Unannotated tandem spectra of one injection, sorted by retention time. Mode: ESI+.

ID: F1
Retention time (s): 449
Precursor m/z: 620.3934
117.0925 ... 3; 175.1317 ... 4;
291.9378 ... 2; 321.2375 ... 2;
322.2632 ... 2; 331.9553 ... 2;
371.9709 ... 2; 405.2073 ... 3;
450.7940 ... 2; 455.9855 ... 4;
475.9963 ... 4; 477.9949 ... 4;
540.0059 ... 8; 558.0227 ... 4;
559.0182 ... 2; 591.3878 ... 4;
591.9009 ... 4; 620.3924 ... 100

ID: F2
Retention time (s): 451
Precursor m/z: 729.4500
87.0406 ... 7; 95.0490 ... 9;
151.0664 ... 9; 310.1863 ... 7;
313.1977 ... 9; 389.2492 ... 10;
529.7736 ... 7; 557.7853 ... 7;
631.3633 ... 7; 638.4362 ... 7;
641.1415 ... 7; 641.3257 ... 7;
641.4337 ... 100; 641.9337 ... 54;
642.4384 ... 41; 726.0514 ... 7;
727.5055 ... 8; 729.4510 ... 21

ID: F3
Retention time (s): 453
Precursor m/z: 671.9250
117.0943 ... 12; 123.1179 ... 11;
233.1801 ... 15; 241.0453 ... 13;
251.2059 ... 11; 278.9009 ... 11;
300.1229 ... 12; 397.0896 ... 11;
398.8425 ... 14; 501.7221 ... 12;
502.3680 ... 13; 519.3021 ... 18;
635.4157 ... 67; 635.9167 ... 79;
636.4170 ... 29; 636.9139 ... 14;
670.3820 ... 15; 671.9264 ... 100

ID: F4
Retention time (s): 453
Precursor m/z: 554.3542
87.0484 ... 8; 112.0894 ... 7;
133.0560 ... 9; 174.0933 ... 7;
231.1199 ... 7; 244.0826 ... 7;
283.2068 ... 7; 325.2058 ... 8;
365.9048 ... 8; 388.8063 ... 7;
480.8199 ... 7; 519.3181 ... 9;
522.4644 ... 7; 525.3474 ... 12;
525.8474 ... 13; 526.3535 ... 12;
551.6659 ... 8; 554.3550 ... 100

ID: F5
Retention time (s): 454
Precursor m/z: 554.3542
117.0590 ... 6; 217.0796 ... 5;
223.1286 ... 6; 250.1576 ... 5;
296.1068 ... 6; 299.1454 ... 5;
301.1326 ... 7; 309.0529 ... 5;
352.8766 ... 4; 358.9674 ... 5;
369.3923 ... 5; 389.8534 ... 5;
496.4900 ... 5; 498.6540 ... 8;
525.3445 ... 7; 525.8455 ... 10;
529.0234 ... 5; 554.3515 ... 100

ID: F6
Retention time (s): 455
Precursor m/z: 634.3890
131.0716 ... 12; 142.9373 ... 8;
183.0799 ... 5; 335.2155 ... 5;
344.0779 ... 6; 397.1726 ... 6;
419.2232 ... 6; 443.2617 ... 7;
540.3361 ... 7; 569.8835 ... 7;
598.3769 ... 42; 598.5240 ... 7;
598.8822 ... 20; 599.3839 ... 6;
605.8954 ... 6; 627.9412 ... 6;
631.8962 ... 6; 634.3863 ... 100

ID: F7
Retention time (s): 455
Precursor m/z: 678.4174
117.0900 ... 21; 131.0701 ... 20;
142.9365 ... 14; 160.0686 ... 14;
232.1412 ... 15; 297.2422 ... 19;
333.1477 ... 18; 341.1732 ... 14;
343.2155 ... 14; 380.2844 ... 14;
642.4034 ... 23; 642.7028 ... 18;
642.9091 ... 52; 649.4406 ... 15;
675.4337 ... 13; 675.9617 ... 13;
676.4251 ... 17; 678.4156 ... 100

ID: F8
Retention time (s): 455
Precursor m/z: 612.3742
180.9208 ... 8; 181.0786 ... 6;
265.1115 ... 7; 309.2397 ... 6;
317.6850 ... 6; 327.2319 ... 12;
375.2021 ... 7; 440.3534 ... 6;
497.8727 ... 6; 515.6881 ... 6;
547.3679 ... 14; 576.3667 ... 58;
576.4321 ... 9; 576.8657 ... 23;
577.3627 ... 23; 577.8624 ... 10;
578.8832 ... 6; 612.3766 ... 100

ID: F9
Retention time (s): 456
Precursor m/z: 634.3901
103.0381 ... 8; 123.1133 ... 8;
139.0847 ... 8; 142.9467 ... 8;
158.9647 ... 11; 190.8042 ... 8;
207.1378 ... 8; 335.8489 ... 8;
487.3173 ... 10; 553.4083 ... 9;
598.3797 ... 36; 598.8819 ... 25;
599.3734 ... 10; 599.8796 ... 8;
619.4363 ... 8; 627.0494 ... 9;
631.4008 ... 9; 634.3915 ... 100

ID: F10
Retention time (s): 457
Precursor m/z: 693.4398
117.0875 ... 4; 197.1248 ... 3;
288.9233 ... 3; 301.1348 ... 4;
329.3629 ... 3; 345.2387 ... 3;
377.1826 ... 4; 397.2437 ... 3;
457.3555 ... 3; 493.2614 ... 3;
509.3738 ... 3; 632.4174 ... 3;
635.5508 ... 3; 663.7264 ... 3;
664.9332 ... 3; 665.4471 ... 3;
691.4623 ... 4; 693.4405 ... 100

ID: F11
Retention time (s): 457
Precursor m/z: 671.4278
99.0826 ... 2; 108.0868 ... 2;
117.0892 ... 4; 152.1237 ... 2;
158.1027 ... 2; 175.1331 ... 3;
213.1782 ... 2; 234.1757 ... 2;
238.1310 ... 3; 279.1796 ... 2;
353.2276 ... 3; 420.9811 ... 2;
635.4091 ... 3; 635.9158 ... 4;
642.4194 ... 6; 642.9309 ... 4;
668.3934 ... 6; 671.4272 ... 100

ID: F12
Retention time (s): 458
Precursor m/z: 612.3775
135.1137 ... 8; 301.1394 ... 52;
302.1418 ... 7; 317.2175 ... 6;
335.2533 ... 19; 349.2745 ... 6;
354.1473 ... 6; 358.8580 ... 7;
446.8601 ... 6; 480.9415 ... 7;
547.3589 ... 10; 570.3200 ... 7;
573.8290 ... 6; 576.3690 ... 26;
576.8668 ... 49; 577.3737 ... 22;
583.8731 ... 8; 612.3760 ... 100

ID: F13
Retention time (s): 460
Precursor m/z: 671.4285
99.0805 ... 3; 115.0745 ... 2;
117.0913 ... 2; 157.1197 ... 2;
233.1711 ... 2; 275.1083 ... 2;
313.2103 ... 2; 314.1942 ... 2;
333.1490 ... 5; 348.2863 ... 90;
349.2887 ... 11; 391.2261 ... 2;
635.4050 ... 2; 642.4234 ... 5;
642.9321 ... 5; 643.4302 ... 2;
668.4095 ... 2; 671.4271 ... 100

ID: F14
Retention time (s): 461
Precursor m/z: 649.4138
79.0678 ... 2; 103.0402 ... 2;
108.0912 ... 2; 317.1771 ... 2;
322.2428 ... 2; 323.1988 ... 2;
326.2964 ... 2; 348.2831 ... 8;
349.2887 ... 2; 405.2063 ... 2;
463.2527 ... 2; 521.2874 ... 2;
591.7127 ... 2; 620.4141 ... 5;
620.9138 ... 3; 637.3809 ... 2;
647.4344 ... 2; 649.4152 ... 100

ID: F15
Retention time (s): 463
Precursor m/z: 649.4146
117.0913 ... 3; 289.1263 ... 3;
337.2751 ... 2; 347.1617 ... 9;
371.2422 ... 2; 412.0878 ... 2;
488.2280 ... 2; 515.1406 ... 2;
579.3277 ... 2; 590.7338 ... 2;
591.7363 ... 2; 613.4039 ... 3;
613.9066 ... 3; 620.4073 ... 7;
620.9165 ... 4; 639.5482 ... 2;
647.4464 ... 3; 649.4135 ... 100

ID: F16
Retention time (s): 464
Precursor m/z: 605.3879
99.0794 ... 2; 108.0855 ... 2;
115.0728 ... 2; 117.0909 ... 2;
148.0566 ... 1; 165.0887 ... 2;
255.1619 ... 2; 317.1611 ... 1;
317.1755 ... 2; 318.1711 ... 2;
331.2080 ... 2; 375.2133 ... 3;
433.2431 ... 2; 547.3509 ... 3;
576.3808 ... 4; 576.8917 ... 4;
577.2742 ... 2; 605.3871 ... 100

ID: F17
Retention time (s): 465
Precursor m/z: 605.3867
99.0820 ... 3; 111.1211 ... 2;
117.0969 ... 2; 165.0889 ... 5;
215.0455 ... 3; 301.1415 ... 2;
331.2181 ... 2; 335.2500 ... 3;
335.3097 ... 3; 350.0512 ... 2;
375.2033 ... 3; 433.2389 ... 3;
471.3444 ... 3; 576.3847 ... 6;
576.8766 ... 2; 577.3850 ... 4;
603.4163 ... 3; 605.3867 ... 100

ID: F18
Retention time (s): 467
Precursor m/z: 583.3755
129.0573 ... 5; 146.0632 ... 4;
215.0252 ... 4; 217.1175 ... 4;
221.1462 ... 4; 281.2227 ... 5;
299.9193 ... 4; 301.1379 ... 5;
327.2268 ... 4; 391.2478 ... 5;
509.8270 ... 4; 526.3395 ... 4;
528.0132 ... 4; 532.1185 ... 4;
547.3452 ... 8; 554.3715 ... 13;
554.8720 ... 14; 583.3741 ... 100

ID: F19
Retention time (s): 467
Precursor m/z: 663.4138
131.0706 ... 10; 188.0980 ... 7;
283.1764 ... 6; 291.2097 ... 7;
348.2875 ... 13; 403.2291 ... 10;
419.2294 ... 7; 423.8206 ... 7;
531.3529 ... 7; 589.3329 ... 7;
598.3942 ... 8; 627.3986 ... 36;
627.9035 ... 22; 628.3976 ... 9;
628.9021 ... 9; 629.4196 ... 9;
660.4254 ... 9; 663.4080 ... 100

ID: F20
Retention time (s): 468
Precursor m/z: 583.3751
79.0660 ... 3; 114.0914 ... 3;
197.1046 ... 3; 262.7541 ... 3;
281.0396 ... 3; 286.1920 ... 3;
301.1445 ... 4; 335.1900 ... 3;
389.2116 ... 4; 403.2494 ... 3;
447.2487 ... 4; 528.3367 ... 4;
547.8546 ... 4; 554.3713 ... 12;
554.8748 ... 8; 555.3576 ... 4;
558.3553 ... 3; 583.3746 ... 100

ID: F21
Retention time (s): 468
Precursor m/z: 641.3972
131.0709 ... 10; 159.1118 ... 9;
174.0958 ... 6; 255.0579 ... 6;
301.1476 ... 5; 327.2232 ... 6;
328.2419 ... 5; 384.2527 ... 5;
489.8106 ... 6; 571.0516 ... 6;
576.8757 ... 6; 605.3885 ... 36;
605.8870 ... 37; 606.3920 ... 13;
606.8960 ... 7; 639.3355 ... 6;
639.4004 ... 8; 641.3959 ... 100

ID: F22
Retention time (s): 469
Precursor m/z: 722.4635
77.0376 ... 3; 87.0498 ... 5;
103.0399 ... 4; 157.1032 ... 3;
212.0883 ... 3; 219.1701 ... 3;
389.2478 ... 3; 431.7853 ... 3;
641.6901 ... 3; 655.4099 ... 3;
667.3918 ... 3; 686.4565 ... 3;
693.4678 ... 7; 693.9601 ... 4;
693.9999 ... 4; 707.5879 ... 3;
720.4321 ... 3; 722.4595 ... 100

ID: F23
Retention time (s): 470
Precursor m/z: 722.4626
87.0462 ... 2; 100.0216 ... 2;
108.0848 ... 2; 117.0901 ... 6;
177.1076 ... 3; 240.0708 ... 2;
313.2033 ... 2; 373.2345 ... 2;
377.1842 ... 3; 465.3362 ... 2;
516.1489 ... 2; 551.3201 ... 3;
682.4119 ... 2; 693.4582 ... 4;
693.5652 ... 2; 693.9580 ... 4;
694.4431 ... 4; 722.4592 ... 100

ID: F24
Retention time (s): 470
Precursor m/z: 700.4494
108.0972 ... 2; 117.0905 ... 2;
121.1020 ... 3; 158.9638 ... 2;
175.1286 ... 5; 185.1299 ... 2;
215.1420 ... 4; 331.2237 ... 3;
374.2774 ... 2; 429.0097 ... 2;
612.4484 ... 2; 639.4201 ... 2;
671.4393 ... 5; 671.9505 ... 6;
679.4567 ... 2; 692.3303 ... 2;
698.4543 ... 2; 700.4466 ... 100

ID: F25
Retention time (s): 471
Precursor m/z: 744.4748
90.9770 ... 3; 117.0908 ... 6;
123.0450 ... 3; 186.1185 ... 3;
196.9491 ... 3; 233.1752 ... 6;
251.1710 ... 3; 420.1985 ... 3;
421.2084 ... 4; 429.2774 ... 3;
534.2488 ... 3; 574.8060 ... 3;
576.3322 ... 4; 689.8113 ... 3;
699.4589 ... 3; 715.9948 ... 4;
737.1116 ... 3; 744.4732 ... 100

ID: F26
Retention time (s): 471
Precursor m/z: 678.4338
104.0821 ... 2; 108.0850 ... 3;
109.0999 ... 2; 115.0738 ... 2;
117.1064 ... 2; 161.0964 ... 2;
186.1266 ... 4; 347.1712 ... 3;
351.2531 ... 3; 378.3484 ... 2;
437.2013 ... 2; 517.9843 ... 2;
553.6938 ... 2; 609.8458 ... 2;
643.4207 ... 3; 649.4307 ... 5;
662.0990 ... 2; 678.4358 ... 100

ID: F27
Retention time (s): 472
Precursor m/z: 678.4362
96.0874 ... 1; 108.0860 ... 2;
157.1291 ... 1; 165.1050 ... 1;
175.1320 ... 2; 226.9335 ... 1;
289.1266 ... 2; 347.1707 ... 1;
351.2457 ... 4; 352.2563 ... 2;
381.1217 ... 1; 521.2889 ... 2;
642.4146 ... 2; 649.4255 ... 5;
649.9296 ... 3; 667.7166 ... 1;
676.8885 ... 1; 678.4335 ... 100

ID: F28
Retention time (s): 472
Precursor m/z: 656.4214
81.0706 ... 2; 97.0654 ... 2;
108.0867 ... 2; 117.0876 ... 3;
173.1369 ... 3; 175.1332 ... 2;
292.2127 ... 2; 298.1110 ... 2;
313.1931 ... 2; 361.1771 ... 4;
378.3323 ... 9; 460.8224 ... 2;
535.7564 ... 3; 596.0651 ... 3;
609.2414 ... 2; 627.4119 ... 5;
627.9246 ... 4; 656.4221 ... 100

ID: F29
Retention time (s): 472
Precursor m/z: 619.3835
304.8452 ... 9; 351.9624 ... 7;
359.8828 ... 6; 393.9660 ... 9;
455.9884 ... 6; 457.9777 ... 7;
475.9845 ... 6; 477.9899 ... 10;
506.8775 ... 6; 540.0062 ... 24;
554.3872 ... 8; 554.8685 ... 7;
558.0168 ... 8; 562.0367 ... 6;
583.3732 ... 36; 583.8784 ... 42;
584.3770 ... 22; 619.3849 ... 100

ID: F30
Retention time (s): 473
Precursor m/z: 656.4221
108.0863 ... 2; 117.0895 ... 4;
175.1310 ... 4; 233.1645 ... 2;
303.1429 ... 3; 331.2557 ... 1;
351.2265 ... 1; 361.1811 ... 1;
378.3429 ... 2; 379.3345 ... 2;
478.2765 ... 2; 579.3849 ... 1;
590.5299 ... 2; 596.0426 ... 2;
627.4208 ... 5; 627.9125 ... 2;
628.4147 ... 1; 656.4202 ... 100

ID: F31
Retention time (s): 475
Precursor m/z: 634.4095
90.9750 ... 2; 103.0411 ... 2;
108.0867 ... 3; 139.1120 ... 2;
233.1724 ... 2; 245.1206 ... 1;
302.1542 ... 2; 327.2267 ... 2;
337.2297 ... 3; 375.2038 ... 2;
433.2464 ... 3; 541.8521 ... 2;
605.4044 ... 3; 605.7429 ... 2;
605.9026 ... 2; 607.3622 ... 2;
632.4734 ... 2; 634.4088 ... 100

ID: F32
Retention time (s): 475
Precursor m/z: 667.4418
103.0408 ... 53; 133.0878 ... 38;
175.1330 ... 36; 233.1756 ... 35;
313.1953 ... 44; 347.1700 ... 51;
373.2238 ... 30; 405.2062 ... 73;
447.2848 ... 41; 463.2489 ... 76;
521.2917 ... 41; 579.3350 ... 100;
634.9040 ... 34; 637.3763 ... 84;
664.4046 ... 36; 664.9041 ... 48;
665.4064 ... 41; 665.4902 ... 45

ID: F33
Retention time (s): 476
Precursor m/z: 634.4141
87.0430 ... 2; 103.0395 ... 2;
115.0747 ... 1; 117.0924 ... 3;
158.9671 ... 2; 301.1428 ... 2;
317.1589 ... 1; 337.2375 ... 1;
375.2004 ... 2; 433.2447 ... 1;
491.2912 ... 1; 549.3266 ... 2;
605.4145 ... 4; 605.9123 ... 3;
606.9131 ... 2; 607.3715 ... 2;
631.7390 ... 2; 634.4147 ... 100

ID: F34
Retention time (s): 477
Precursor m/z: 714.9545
108.0897 ... 13; 117.0887 ... 23;
131.0679 ... 23; 158.1290 ... 14;
191.0199 ... 16; 306.2814 ... 21;
348.7647 ... 14; 358.2848 ... 13;
449.2958 ... 22; 605.0241 ... 15;
612.4254 ... 13; 678.4360 ... 67;
678.9391 ... 68; 679.4487 ... 15;
680.9324 ... 15; 711.4262 ... 19;
711.9443 ... 24; 714.9522 ... 100

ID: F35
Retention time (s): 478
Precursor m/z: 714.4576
115.0782 ... 14; 117.0902 ... 10;
278.2278 ... 14; 289.1802 ... 11;
327.2316 ... 10; 355.1896 ... 13;
507.2658 ... 11; 646.4376 ... 11;
649.1032 ... 12; 649.4375 ... 11;
678.4423 ... 32; 678.9395 ... 22;
679.4413 ... 25; 679.9343 ... 12;
711.4432 ... 12; 711.9313 ... 16;
712.4343 ... 11; 714.4514 ... 100

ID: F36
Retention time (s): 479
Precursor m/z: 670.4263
91.0580 ... 5; 115.0783 ... 7;
124.1009 ... 5; 131.0736 ... 8;
180.9182 ... 5; 188.1090 ... 4;
317.1549 ... 8; 459.2391 ... 5;
521.3024 ... 5; 523.3444 ... 6;
523.9904 ... 5; 634.4153 ... 21;
634.9208 ... 24; 635.4250 ... 13;
635.9155 ... 9; 667.4142 ... 13;
668.4198 ... 6; 670.4290 ... 100

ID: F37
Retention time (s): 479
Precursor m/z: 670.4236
81.0712 ... 4; 117.0971 ... 8;
181.0504 ... 4; 290.2809 ... 4;
291.0333 ... 4; 301.1620 ... 4;
378.2364 ... 4; 461.2709 ... 5;
475.2675 ... 4; 605.3900 ... 4;
634.4127 ... 33; 634.5328 ... 4;
634.9164 ... 21; 641.4379 ... 6;
667.4157 ... 12; 667.9109 ... 7;
668.4164 ... 10; 670.4207 ... 100

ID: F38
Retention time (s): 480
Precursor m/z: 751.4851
79.0630 ... 4; 117.0932 ... 14;
131.0714 ... 4; 161.1352 ... 4;
186.1196 ... 4; 186.1413 ... 5;
235.0381 ... 4; 291.2198 ... 7;
387.2380 ... 4; 551.1740 ... 5;
600.0897 ... 4; 620.7125 ... 4;
705.8163 ... 4; 715.4648 ... 5;
722.4758 ... 10; 722.9840 ... 6;
749.6782 ... 4; 751.4856 ... 100

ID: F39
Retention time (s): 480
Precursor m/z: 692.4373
90.9818 ... 10; 131.0711 ... 10;
277.2713 ... 12; 308.1607 ... 9;
312.3732 ... 10; 361.1780 ... 14;
502.9589 ... 12; 519.3162 ... 11;
576.8415 ... 9; 623.8996 ... 13;
635.4272 ... 15; 635.7521 ... 11;
656.4263 ... 43; 656.9212 ... 19;
657.4429 ... 11; 689.9160 ... 10;
690.4283 ... 14; 692.4381 ... 100

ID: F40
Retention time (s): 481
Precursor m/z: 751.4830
104.0779 ... 3; 108.0868 ... 9;
117.0919 ... 9; 176.1318 ... 5;
233.1738 ... 3; 300.8909 ... 3;
301.1429 ... 4; 319.1323 ... 3;
341.1779 ... 5; 440.2573 ... 3;
493.2567 ... 3; 568.1522 ... 3;
707.4257 ... 3; 722.4730 ... 6;
722.9892 ... 6; 725.4417 ... 3;
747.9398 ... 3; 751.4821 ... 100

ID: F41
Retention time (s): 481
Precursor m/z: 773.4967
79.0677 ... 4; 99.0829 ... 6;
104.0414 ... 3; 115.0763 ... 4;
117.0927 ... 3; 175.1317 ... 4;
207.1235 ... 5; 281.2260 ... 3;
363.1593 ... 4; 603.4066 ... 3;
712.4130 ... 3; 721.4847 ... 3;
744.4872 ... 3; 744.9890 ... 3;
764.4160 ... 3; 769.9719 ... 5;
771.4405 ... 3; 773.4930 ... 100

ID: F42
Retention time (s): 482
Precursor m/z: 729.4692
62.0404 ... 3; 99.0794 ... 5;
115.0754 ... 4; 117.0893 ... 5;
121.1076 ... 4; 175.1298 ... 6;
177.1150 ... 4; 291.2179 ... 3;
333.1547 ... 4; 439.1943 ... 3;
460.8055 ... 4; 642.7224 ... 3;
647.4180 ... 3; 693.9697 ... 4;
700.4719 ... 7; 700.9628 ... 6;
701.4557 ... 3; 729.4700 ... 100

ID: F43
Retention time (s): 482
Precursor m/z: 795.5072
87.0442 ... 7; 115.0787 ... 6;
117.0892 ... 7; 133.0856 ... 7;
155.0752 ... 6; 224.1124 ... 4;
234.1809 ... 5; 241.1005 ... 6;
272.1328 ... 5; 278.0712 ... 5;
308.9094 ... 5; 335.2516 ... 5;
353.2275 ... 5; 508.7726 ... 5;
697.3972 ... 6; 762.4613 ... 5;
793.9999 ... 5; 795.5064 ... 100

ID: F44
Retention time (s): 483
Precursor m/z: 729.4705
103.0394 ... 2; 108.0842 ... 1;
175.1313 ... 3; 179.1817 ... 1;
215.1274 ... 1; 233.1749 ... 4;
333.1520 ... 2; 351.2465 ... 2;
389.2579 ... 2; 391.1997 ... 1;
468.2310 ... 1; 670.1028 ... 1;
689.4458 ... 1; 700.4680 ... 3;
700.9705 ... 1; 701.4872 ... 2;
727.4597 ... 3; 729.4693 ... 100

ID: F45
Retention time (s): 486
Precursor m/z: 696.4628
103.0386 ... 54; 115.0785 ... 32;
117.0900 ... 40; 186.1236 ... 34;
233.1740 ... 36; 303.2272 ... 48;
325.2095 ... 100; 329.1502 ... 32;
331.2067 ... 42; 347.1708 ... 59;
389.2476 ... 41; 405.2074 ... 46;
521.2922 ... 70; 579.3323 ... 61;
637.3760 ... 87; 638.3827 ... 37;
693.4396 ... 52; 693.9316 ... 47

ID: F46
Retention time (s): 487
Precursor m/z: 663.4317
99.0932 ... 2; 108.0851 ... 5;
117.0933 ... 6; 133.0874 ... 2;
185.0403 ... 2; 233.1768 ... 2;
317.1589 ... 2; 325.2073 ... 5;
375.1990 ... 3; 550.3581 ... 2;
583.7524 ... 2; 601.4089 ... 2;
634.4172 ... 2; 634.9359 ... 3;
635.4297 ... 2; 659.8952 ... 2;
660.5012 ... 2; 663.4280 ... 100

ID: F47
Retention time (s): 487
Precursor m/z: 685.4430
103.0393 ... 2; 175.1342 ... 2;
176.1345 ... 1; 205.1072 ... 1;
255.1571 ... 1; 303.1409 ... 1;
325.2094 ... 1; 361.1839 ... 3;
389.2883 ... 1; 419.2256 ... 2;
631.7128 ... 1; 651.3953 ... 2;
656.4398 ... 3; 656.9437 ... 4;
657.4449 ... 1; 681.4322 ... 1;
682.5142 ... 1; 685.4418 ... 100

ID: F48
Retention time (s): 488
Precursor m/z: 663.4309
79.0660 ... 1; 95.9017 ... 1;
103.0392 ... 2; 108.0876 ... 1;
115.0758 ... 2; 117.0896 ... 2;
233.1765 ... 2; 313.1966 ... 2;
317.1594 ... 2; 375.1973 ... 3;
550.3215 ... 2; 634.4356 ... 3;
634.9271 ... 5; 635.4371 ... 1;
660.0710 ... 1; 661.3881 ... 1;
661.4647 ... 1; 663.4297 ... 100

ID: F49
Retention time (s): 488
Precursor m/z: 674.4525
77.9388 ... 37; 103.0430 ... 82;
117.0917 ... 74; 157.1244 ... 42;
303.1416 ... 61; 313.2012 ... 42;
327.2306 ... 39; 361.1772 ... 66;
373.2286 ... 45; 389.2576 ... 36;
419.2264 ... 100; 477.2643 ... 49;
535.3117 ... 67; 593.3572 ... 70;
594.3602 ... 39; 651.3931 ... 47;
670.9167 ... 42; 671.4299 ... 71

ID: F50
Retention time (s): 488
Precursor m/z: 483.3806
129.0754 ... 5; 160.0711 ... 7;
187.1069 ... 5; 195.1343 ... 5;
199.1312 ... 6; 214.0121 ... 6;
254.1349 ... 5; 265.0858 ... 6;
276.1685 ... 6; 315.8029 ... 6;
321.2744 ... 8; 337.2102 ... 5;
346.2421 ... 5; 366.7682 ... 6;
480.3184 ... 5; 481.2775 ... 5;
481.3611 ... 18; 483.3795 ... 100

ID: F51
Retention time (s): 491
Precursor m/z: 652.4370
73.0324 ... 29; 103.0377 ... 100;
313.2023 ... 49; 317.1550 ... 30;
325.2097 ... 54; 373.2393 ... 33;
375.1967 ... 44; 376.2047 ... 29;
389.2439 ... 34; 433.2351 ... 43;
491.2788 ... 46; 549.3242 ... 53;
583.3956 ... 33; 596.0524 ... 52;
596.3803 ... 49; 608.3640 ... 48;
619.3996 ... 58; 649.4188 ... 36

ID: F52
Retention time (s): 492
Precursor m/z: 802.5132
81.0706 ... 4; 108.0872 ... 3;
117.0908 ... 3; 157.1219 ... 4;
166.1283 ... 3; 175.1329 ... 7;
215.1476 ... 4; 233.1734 ... 3;
409.1547 ... 3; 564.3912 ... 3;
680.1229 ... 3; 714.4518 ... 3;
750.5351 ... 3; 773.5117 ... 5;
774.0033 ... 3; 787.7751 ... 4;
800.4659 ... 3; 802.5152 ... 100

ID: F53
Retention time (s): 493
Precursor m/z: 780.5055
99.0809 ... 5; 108.0846 ... 6;
117.0904 ... 3; 137.1140 ... 5;
175.1350 ... 3; 274.1665 ... 5;
291.0482 ... 3; 331.2063 ... 3;
389.2526 ... 3; 586.9125 ... 3;
662.3796 ... 3; 673.3069 ... 3;
725.4366 ... 5; 745.4816 ... 3;
751.4979 ... 5; 752.0117 ... 4;
778.9998 ... 4; 780.5005 ... 100

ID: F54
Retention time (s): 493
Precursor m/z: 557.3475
175.1358 ... 19; 271.1530 ... 21;
301.1401 ... 21; 312.8174 ... 23;
313.1966 ... 36; 329.1967 ... 21;
331.1942 ... 29; 331.2342 ... 18;
346.1929 ... 18; 389.2452 ... 19;
404.2356 ... 20; 447.2904 ... 29;
448.3318 ... 31; 506.3425 ... 18;
520.3209 ... 20; 549.3329 ... 18;
554.3660 ... 18; 557.3467 ... 100

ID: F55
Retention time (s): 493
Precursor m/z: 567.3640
49.0224 ... 49; 103.0381 ... 100;
117.0898 ... 48; 131.0841 ... 51;
139.0729 ... 50; 158.9623 ... 71;
176.0341 ... 47; 227.0952 ... 53;
294.9376 ... 58; 311.2968 ... 52;
327.2248 ... 62; 427.3077 ... 59;
499.2973 ... 48; 500.7954 ... 48;
512.6901 ... 54; 513.3339 ... 76;
533.4260 ... 52; 553.3179 ... 52

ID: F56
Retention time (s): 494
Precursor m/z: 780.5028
87.0405 ... 2; 97.0654 ... 2;
117.0901 ... 5; 132.0716 ... 2;
132.9817 ... 2; 157.1212 ... 3;
175.1339 ... 6; 186.1254 ... 3;
291.2156 ... 2; 319.1341 ... 2;
341.1849 ... 2; 353.2286 ... 2;
453.2279 ... 2; 493.2608 ... 2;
751.4952 ... 2; 752.0041 ... 3;
752.5139 ... 2; 780.5031 ... 100

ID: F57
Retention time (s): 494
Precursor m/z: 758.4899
87.0479 ... 2; 108.0880 ... 2;
157.1028 ... 5; 186.1270 ... 2;
277.1967 ... 2; 339.2309 ... 2;
389.2491 ... 2; 449.2290 ... 2;
502.8754 ... 2; 505.3184 ... 2;
509.1180 ... 2; 623.3690 ... 2;
664.9406 ... 2; 729.4913 ... 4;
729.9822 ... 2; 730.4965 ... 3;
755.0243 ... 2; 758.4896 ... 100

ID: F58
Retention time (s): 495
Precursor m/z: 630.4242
117.0518 ... 47; 117.0931 ... 66;
133.0902 ... 40; 141.0138 ... 60;
338.1809 ... 44; 389.2138 ... 66;
426.2674 ... 42; 437.2010 ... 40;
447.2520 ... 100; 447.2863 ... 43;
448.2635 ... 46; 477.2948 ... 42;
505.2989 ... 81; 563.3435 ... 59;
591.3883 ... 58; 591.8963 ... 53;
621.3813 ... 48; 628.3792 ... 67

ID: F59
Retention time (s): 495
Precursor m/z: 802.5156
97.0635 ... 4; 99.0774 ... 3;
115.0758 ... 3; 117.0911 ... 5;
164.9288 ... 3; 187.1504 ... 3;
202.0988 ... 3; 231.1577 ... 4;
279.0334 ... 3; 313.1924 ... 3;
379.2458 ... 3; 389.2510 ... 5;
471.4237 ... 3; 543.1442 ... 3;
563.3859 ... 3; 769.5693 ... 3;
773.5101 ... 4; 802.5133 ... 100

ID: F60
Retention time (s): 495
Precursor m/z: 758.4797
87.0412 ... 2; 108.0863 ... 4;
117.0895 ... 2; 133.0815 ... 2;
157.1199 ... 1; 175.1297 ... 3;
215.1399 ... 2; 233.1753 ... 1;
300.8766 ... 2; 333.1455 ... 1;
389.2482 ... 3; 391.1900 ... 2;
449.2323 ... 1; 715.7450 ... 1;
729.4756 ... 2; 729.9730 ... 2;
730.4805 ... 2; 758.4789 ... 100

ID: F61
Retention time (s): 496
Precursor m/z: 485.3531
185.1300 ... 3; 200.9842 ... 4;
232.9838 ... 3; 249.1552 ... 4;
262.9125 ... 3; 264.9785 ... 4;
301.1456 ... 4; 303.3368 ... 4;
306.1373 ... 4; 327.2204 ... 4;
347.0923 ... 3; 349.2512 ... 3;
364.8051 ... 4; 370.1670 ... 4;
427.2925 ... 4; 483.3774 ... 7;
483.6679 ... 4; 485.3540 ... 100

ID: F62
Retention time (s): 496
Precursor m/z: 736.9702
97.0639 ... 5; 108.0605 ... 3;
108.0837 ... 5; 117.0897 ... 5;
137.1158 ... 2; 157.1195 ... 2;
175.1314 ... 2; 233.1713 ... 2;
307.1796 ... 2; 348.1635 ... 2;
563.3702 ... 2; 629.0637 ... 2;
707.4685 ... 3; 707.9648 ... 5;
708.4673 ... 3; 734.9225 ... 2;
734.9865 ... 2; 736.9682 ... 100

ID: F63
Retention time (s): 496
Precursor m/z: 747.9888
117.0880 ... 100; 158.0698 ... 36;
175.1303 ... 41; 186.1249 ... 44;
220.9393 ... 34; 235.1096 ... 36;
333.1474 ... 40; 389.2434 ... 40;
391.1847 ... 46; 447.2843 ... 35;
449.2267 ... 54; 507.2671 ... 63;
623.3461 ... 42; 624.3562 ... 45;
681.3906 ... 92; 739.4475 ... 47;
740.4346 ... 56; 744.9668 ... 63

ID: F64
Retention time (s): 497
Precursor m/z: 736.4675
103.0368 ... 2; 108.0860 ... 2;
109.0818 ... 1; 115.0746 ... 4;
117.0911 ... 3; 157.1183 ... 2;
175.1274 ... 1; 233.1691 ... 2;
389.2401 ... 2; 405.2069 ... 2;
447.2913 ... 2; 621.3099 ... 1;
637.3677 ... 1; 695.4193 ... 2;
695.8038 ... 1; 707.4648 ... 3;
707.9565 ... 3; 736.4669 ... 100

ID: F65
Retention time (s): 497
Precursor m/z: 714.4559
108.0863 ... 2; 117.0907 ... 2;
118.0886 ... 1; 157.1192 ... 1;
215.1383 ... 1; 233.1711 ... 1;
237.1504 ... 1; 389.2412 ... 2;
419.2109 ... 1; 477.2610 ... 1;
651.3911 ... 1; 678.5549 ... 1;
685.4455 ... 1; 685.9451 ... 5;
689.7570 ... 1; 703.3754 ... 1;
711.4121 ... 1; 714.4552 ... 100

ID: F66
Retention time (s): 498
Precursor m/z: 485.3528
94.0676 ... 8; 131.0006 ... 11;
209.1313 ... 10; 211.1052 ... 9;
225.0062 ... 9; 276.9814 ... 9;
282.1400 ... 8; 322.1290 ... 9;
335.2547 ... 9; 339.2047 ... 9;
347.1555 ... 17; 351.2121 ... 8;
411.2715 ... 10; 433.1190 ... 8;
446.2787 ... 11; 483.3424 ... 11;
483.3749 ... 11; 485.3550 ... 100

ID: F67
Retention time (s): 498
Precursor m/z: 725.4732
103.0385 ... 84; 117.0893 ... 58;
118.0929 ... 61; 147.0586 ... 65;
157.1228 ... 47; 191.0860 ... 54;
289.1180 ... 50; 347.1609 ... 58;
347.2111 ... 48; 405.2066 ... 79;
463.2467 ... 60; 505.3308 ... 50;
521.2900 ... 75; 579.3246 ... 100;
637.3708 ... 66; 695.4099 ... 74;
722.4503 ... 65; 723.4636 ... 93

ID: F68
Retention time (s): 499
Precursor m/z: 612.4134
97.0676 ... 3; 107.0766 ... 3;
117.0911 ... 5; 165.0977 ... 3;
216.9979 ... 3; 301.1380 ... 6;
332.6765 ... 4; 389.2586 ... 3;
397.2119 ... 3; 425.7594 ... 3;
446.7810 ... 3; 447.2849 ... 6;
505.3249 ... 3; 506.9861 ... 3;
556.6874 ... 6; 557.0349 ... 9;
559.2188 ... 3; 612.4141 ... 100

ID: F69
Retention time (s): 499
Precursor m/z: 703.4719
99.0796 ... 38; 115.0746 ... 40;
147.0665 ... 44; 157.1180 ... 55;
175.1304 ... 43; 205.1051 ... 53;
233.1743 ... 52; 361.1842 ... 100;
417.2073 ... 38; 419.2247 ... 97;
477.2656 ... 42; 487.3253 ... 44;
535.3083 ... 77; 593.3486 ... 43;
651.4032 ... 52; 700.4380 ... 68;
700.9326 ... 65; 700.9647 ... 52

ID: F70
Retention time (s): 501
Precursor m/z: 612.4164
97.0642 ... 3; 99.0821 ... 2;
117.0920 ... 3; 147.0795 ... 3;
255.1537 ... 3; 295.1175 ... 3;
301.1405 ... 4; 325.1719 ... 3;
333.2747 ... 2; 389.2550 ... 4;
447.2867 ... 2; 478.2891 ... 2;
551.7999 ... 3; 557.3770 ... 4;
593.8777 ... 4; 601.3667 ... 2;
610.2980 ... 2; 612.4180 ... 100

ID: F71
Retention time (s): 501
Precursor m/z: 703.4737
99.0802 ... 93; 165.1012 ... 73;
175.1352 ... 70; 226.9547 ... 66;
303.1339 ... 72; 347.1958 ... 67;
419.2274 ... 84; 420.2300 ... 56;
478.2686 ... 61; 535.3117 ... 80;
593.3503 ... 93; 594.3615 ... 99;
644.7498 ... 79; 654.4119 ... 62;
659.2909 ... 89; 660.2945 ... 84;
700.7715 ... 72; 700.9459 ... 100

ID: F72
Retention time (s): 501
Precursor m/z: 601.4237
102.0665 ... 35; 117.0911 ... 83;
219.1303 ... 38; 291.2181 ... 46;
301.1400 ... 34; 301.2139 ... 37;
313.2011 ... 61; 332.2098 ... 56;
389.2520 ... 70; 405.2477 ... 42;
433.2527 ... 41; 447.2940 ... 75;
505.3450 ... 100; 542.0298 ... 63;
562.3760 ... 34; 564.3794 ... 39;
596.4578 ... 34; 599.0527 ... 55

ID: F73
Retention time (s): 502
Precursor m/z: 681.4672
103.0421 ... 36; 161.0808 ... 29;
175.1348 ... 62; 317.1577 ... 30;
371.2528 ... 31; 375.2066 ... 36;
433.2439 ... 55; 491.2890 ... 69;
549.3254 ... 55; 550.3317 ... 40;
605.3782 ... 30; 620.0795 ... 28;
620.4080 ... 30; 648.4277 ... 46;
648.9297 ... 44; 665.4096 ... 30;
679.4481 ... 100; 679.7927 ... 87

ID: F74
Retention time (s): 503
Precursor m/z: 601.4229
97.0687 ... 45; 101.0974 ... 43;
117.0926 ... 73; 128.0875 ... 41;
141.0984 ... 48; 175.1315 ... 53;
191.7690 ... 43; 301.2178 ... 67;
313.1931 ... 72; 331.2107 ... 48;
343.2261 ... 100; 387.2357 ... 43;
389.2471 ... 99; 447.3007 ... 43;
505.3372 ... 80; 563.3912 ... 62;
577.0515 ... 57; 599.4478 ... 55

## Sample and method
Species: Mus musculus
Instrument: maXis
This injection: time: day of treatment: d3; treatment: GOS in drinking water; method: C18 reverse phase, positive ESI LC-MS/MS; material: feces; treatment stage: Treatment
Tags: Metabolomics
MassIVE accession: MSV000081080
